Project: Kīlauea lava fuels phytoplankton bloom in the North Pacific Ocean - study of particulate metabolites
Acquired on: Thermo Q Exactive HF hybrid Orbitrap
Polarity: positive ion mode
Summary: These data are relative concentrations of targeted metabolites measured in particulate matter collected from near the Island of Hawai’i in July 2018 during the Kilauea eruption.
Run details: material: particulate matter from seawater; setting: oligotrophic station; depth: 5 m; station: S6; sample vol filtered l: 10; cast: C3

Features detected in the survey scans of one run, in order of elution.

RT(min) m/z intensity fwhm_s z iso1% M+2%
11.05 304.690 3.4e4 2 - - -
11.06 330.337 1.3e5 4 1 27 -
11.09 156.991 1.4e5 10 - - -
11.09 144.993 4.5e4 6 - - -
11.09 124.042 8.9e4 4 - - -
11.09 160.030 3.2e4 9 - - -
11.10 274.090 4.1e4 9 - - -
11.10 293.999 3.8e4 12 - - -
11.11 111.021 4.3e5 8 - - -
11.11 95.050 1.6e5 12 - - -
11.11 228.232 7.0e4 18 - - -
11.11 187.126 6.8e4 10 - - -
11.11 372.063 5.3e4 9 - - -
11.11 102.092 1.1e5 9 - - -
11.11 209.077 1.1e5 2 - - -
11.11 209.573 4.3e4 4 - - -
11.11 214.064 4.2e4 12 - - -
11.11 214.115 3.7e4 14 - - -
11.12 102.041 6.6e4 14 - - -
11.12 189.060 6.3e4 17 - - -
11.12 182.027 4.2e4 17 - - -
11.13 131.035 4.0e4 5 - - -
11.13 199.054 5.0e4 24 - - -
11.14 209.077 9.5e4 9 - - -
11.15 199.988 4.8e5 3 - - -
11.15 228.105 4.2e4 16 - - -
11.15 190.058 3.6e4 6 - - -
11.15 112.037 3.4e4 14 - - -
11.15 140.143 3.3e4 16 - - -
11.16 111.021 4.1e5 20 - - -
11.16 111.522 4.0e4 2 - - -
11.16 122.539 4.7e4 5 - - -
11.16 122.558 4.4e4 6 - - -
11.16 144.996 4.2e4 22 - - -
11.16 93.041 3.5e4 8 - - -
11.17 169.009 5.2e4 75 - - -
11.17 102.092 1.0e5 1 - - -
11.17 111.538 4.8e4 4 - - -
11.19 317.940 6.3e4 187 - - -
11.19 111.522 4.9e4 3 - - -
11.22 111.538 4.4e4 7 - - -
11.24 102.092 9.4e4 2 - - -
11.24 124.041 9.4e4 12 - - -
11.24 299.258 6.7e4 8 - - -
11.24 336.869 4.2e4 2 - - -
11.25 188.563 1.8e5 4 - - -
11.25 199.988 4.6e5 6 1 7 -
11.25 211.988 5.9e4 340 - - -
11.25 195.032 4.9e4 184 - - -
11.25 122.557 3.8e4 4 - - -
11.26 156.991 1.2e5 2 - - -
11.26 102.092 1.0e5 2 - - -
11.27 95.050 1.3e5 2 - - -
11.27 200.991 3.1e4 2 - - -
11.28 307.911 1.1e5 326 - - -
11.28 156.991 1.4e5 8 - - -
11.28 102.092 9.9e4 3 - - -
11.29 197.020 5.3e4 7 - - -
11.29 342.812 5.1e4 74 - - -
11.30 200.008 7.3e5 495 - - -
11.30 209.077 7.7e4 7 - - -
11.30 188.563 1.4e5 4 - - -
11.30 95.050 1.2e5 2 - - -
11.30 326.840 1.1e5 315 - - -
11.31 123.041 7.1e5 19 - - -
11.31 111.522 4.3e4 6 - - -
11.31 111.538 3.8e4 2 - - -
11.32 452.395 4.6e4 4 - - -
11.32 319.937 4.3e4 73 - - -
11.32 144.968 3.8e4 19 - - -
11.33 111.538 4.5e4 5 - - -
11.34 199.988 4.7e5 3 - - -
11.35 408.368 7.3e4 5 - - -
11.35 102.041 5.6e4 7 - - -
11.35 103.034 3.6e4 34 - - -
11.36 391.342 9.3e4 5 1 23 -
11.36 144.994 3.9e4 6 - - -
11.37 95.050 1.1e5 8 - - -
11.37 124.041 9.1e4 5 - - -
11.37 413.324 4.7e4 3 - - -
11.38 364.342 6.3e4 4 - - -
11.39 369.298 7.0e4 4 - - -
11.40 222.606 5.6e4 14 - - -
11.42 209.077 6.6e4 13 - - -
11.42 111.522 3.2e4 10 - - -
11.42 327.337 3.9e4 3 - - -
11.42 403.233 3.6e4 2 - - -
11.42 218.157 3.2e4 4 - - -
11.45 188.563 1.4e5 7 - - -
11.45 102.042 5.6e4 5 - - -
11.46 111.021 3.1e5 1 - - -
11.46 156.991 1.3e5 13 - - -
11.46 222.607 5.3e4 7 - - -
11.47 130.533 3.4e5 370 - - -
11.47 209.987 2.2e5 412 - - -
11.47 211.984 1.5e5 434 - - -
11.47 369.125 4.3e4 3 - - -
11.49 124.041 9.1e4 8 - - -
11.49 102.043 3.9e4 4 - - -
11.50 102.092 1.1e5 6 - - -
11.51 331.284 1.6e5 3 1 21 -
11.51 313.274 8.4e4 3 - - -
11.51 246.659 1.7e5 3 2 27 -
11.51 226.146 1.0e5 3 2 29 -
11.51 415.237 5.3e4 3 - - -
11.51 218.157 3.7e4 10 - - -
11.52 131.035 4.0e4 7 - - -
11.53 102.027 6.3e4 7 - - -
11.53 214.986 5.6e4 15 - - -
11.53 122.538 4.5e4 7 - - -
11.53 199.988 4.2e5 3 1 5 -
11.53 111.021 3.9e5 5 - - -
11.54 449.384 5.8e4 3 - - -
11.55 188.563 8.8e4 2 - - -
11.56 199.988 4.5e5 2 1 6 -
11.56 222.608 4.3e4 5 - - -
11.56 113.017 3.5e4 17 - - -
11.58 111.021 3.7e5 4 - - -
11.58 111.538 3.6e4 4 - - -
11.59 124.041 8.7e4 5 - - -
11.60 95.049 8.0e4 2 - - -
11.60 102.092 1.0e5 5 - - -
11.60 131.035 4.8e4 6 - - -
11.61 209.077 5.6e4 2 - - -
11.61 123.041 6.8e5 6 - - -
11.61 188.563 1.3e5 4 - - -
11.61 311.905 4.2e4 32 - - -
11.62 448.290 3.3e4 3 - - -
11.63 222.606 5.3e4 4 - - -
11.63 102.043 4.8e4 10 - - -
11.63 144.996 3.4e4 2 - - -
11.63 156.991 1.2e5 14 - - -
11.64 124.041 8.7e4 7 - - -
11.65 199.988 5.3e5 9 1 5 -
11.65 122.538 4.0e4 4 - - -
11.65 215.980 2.7e5 430 - - -
11.65 209.077 6.2e4 2 - - -
11.65 324.326 5.3e4 3 - - -
11.66 130.522 1.0e5 261 - - -
11.66 323.883 9.1e4 293 - - -
11.66 144.995 4.1e4 6 - - -
11.67 111.021 3.9e5 12 - - -
11.67 102.092 1.1e5 24 - - -
11.67 114.017 3.6e4 22 - - -
11.69 209.077 5.9e4 4 - - -
11.70 95.050 9.6e4 14 - - -
11.71 108.023 6.0e4 13 - - -
11.71 256.264 2.9e5 3 1 18 -
11.72 103.956 2.3e5 78 - - -
11.72 284.295 4.4e4 3 - - -
11.73 188.563 1.0e5 4 - - -
11.73 102.041 5.5e4 20 - - -
11.73 144.994 4.2e4 8 - - -
11.73 122.557 3.9e4 12 - - -
11.73 222.607 5.3e4 4 - - -
11.74 123.041 6.7e5 3 1 13 -
11.74 209.077 6.4e4 9 - - -
11.74 448.291 3.5e4 4 - - -
11.76 111.522 4.8e4 20 - - -
11.76 200.991 3.1e4 5 - - -
11.77 131.035 4.4e4 4 - - -
11.77 504.311 6.5e4 7 - - -
11.78 251.047 6.1e4 3 - - -
11.78 507.426 6.1e4 5 1 31 -
11.78 459.253 4.7e4 6 - - -
11.78 524.453 4.3e4 3 - - -
11.78 123.041 7.0e5 4 1 13 14
11.78 476.279 3.0e5 6 1 25 11
11.78 441.242 2.0e5 6 1 17 12
11.78 481.235 6.8e4 6 1 27 -
11.79 199.988 3.8e5 3 - - -
11.79 197.020 5.5e4 28 - - -
11.81 122.557 3.6e4 3 - - -
11.81 111.021 3.8e5 3 - - -
11.81 102.027 5.8e4 2 - - -
11.81 131.035 4.5e4 7 - - -
11.81 122.538 3.9e4 2 - - -
11.83 199.988 4.0e5 3 1 6 -
11.83 144.996 3.2e4 10 - - -
11.84 111.021 3.8e5 3 - - -
11.84 188.563 1.0e5 5 - - -
11.86 122.557 4.3e4 8 - - -
11.87 102.027 5.5e4 3 - - -
11.87 358.368 6.7e4 4 - - -
11.87 343.772 3.2e4 133 - - -
11.88 199.988 5.0e5 6 1 3 -
11.88 303.884 6.6e4 3 - - -
11.88 535.839 6.1e4 3 - - -
11.88 111.538 3.9e4 9 - - -
11.88 111.522 3.6e4 6 - - -
11.88 222.607 4.9e4 9 - - -
11.90 188.563 9.6e4 2 - - -
11.90 170.469 4.2e4 2 - - -
11.90 190.983 3.2e4 2 - - -
11.91 111.021 4.1e5 2 - - -
11.91 156.991 1.6e5 8 - - -
11.91 420.332 7.1e5 3 1 23 4
11.91 171.138 3.8e5 3 1 9 -
11.91 124.042 7.9e4 6 - - -
11.92 403.306 2.6e5 3 1 24 -
